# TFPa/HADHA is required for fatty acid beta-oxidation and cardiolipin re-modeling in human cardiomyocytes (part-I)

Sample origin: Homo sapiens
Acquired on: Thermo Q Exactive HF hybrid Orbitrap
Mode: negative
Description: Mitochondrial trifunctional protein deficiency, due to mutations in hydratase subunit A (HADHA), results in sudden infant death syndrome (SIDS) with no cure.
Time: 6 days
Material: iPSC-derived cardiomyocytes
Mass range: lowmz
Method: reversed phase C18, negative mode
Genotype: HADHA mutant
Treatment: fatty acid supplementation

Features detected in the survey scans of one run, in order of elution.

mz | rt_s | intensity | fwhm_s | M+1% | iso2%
836.583 | 309 | 7.0e5 | 5 | 51 | -
873.588 | 309 | 2.2e5 | 4 | - | -
211.229 | 309 | 1.3e5 | 2 | - | -
123.055 | 309 | 1.2e5 | 4 | - | -
854.592 | 309 | 6.8e5 | 4 | 54 | 20
796.552 | 309 | 1.8e5 | 5 | 46 | -
286.112 | 309 | 1.6e5 | 10 | - | -
279.233 | 309 | 1.5e5 | 22 | - | -
345.137 | 309 | 1.4e5 | 5 | - | -
331.267 | 309 | 1.3e5 | 4 | - | -
582.511 | 309 | 1.1e5 | 3 | - | -
889.582 | 310 | 7.6e5 | 10 | 54 | 15
215.896 | 310 | 1.4e5 | 10 | - | -
776.584 | 310 | 1.4e5 | 2 | - | -
146.035 | 310 | 1.3e5 | 2 | - | -
106.040 | 310 | 4.3e5 | 28 | - | -
112.984 | 310 | 1.4e5 | 7 | - | -
114.935 | 311 | 2.2e5 | 3 | - | -
121.028 | 311 | 1.1e5 | 4 | - | -
812.583 | 311 | 1.0e6 | 3 | 51 | -
800.582 | 311 | 7.6e5 | 3 | 45 | -
786.566 | 311 | 2.9e5 | 3 | 38 | -
121.040 | 311 | 1.7e5 | 9 | - | -
493.359 | 311 | 3.5e5 | 17 | - | -
481.330 | 311 | 1.3e5 | 3 | - | -
144.019 | 311 | 1.2e5 | 4 | - | -
136.050 | 311 | 1.1e5 | 3 | - | -
672.498 | 312 | 2.9e5 | 3 | - | -
369.241 | 312 | 1.4e5 | 2 | - | -
420.323 | 312 | 1.3e5 | 6 | - | -
212.100 | 312 | 1.3e5 | 9 | - | -
508.350 | 312 | 1.3e5 | 4 | - | -
381.374 | 312 | 2.1e5 | 4 | - | -
473.282 | 312 | 1.1e5 | 3 | - | -
852.613 | 313 | 1.1e6 | 4 | 51 | -
804.517 | 313 | 4.5e5 | 3 | 44 | -
838.599 | 313 | 3.0e5 | 3 | 46 | -
790.502 | 313 | 2.0e5 | 3 | 78 | -
723.443 | 313 | 1.8e5 | 2 | - | -
102.931 | 313 | 1.7e5 | 3 | - | -
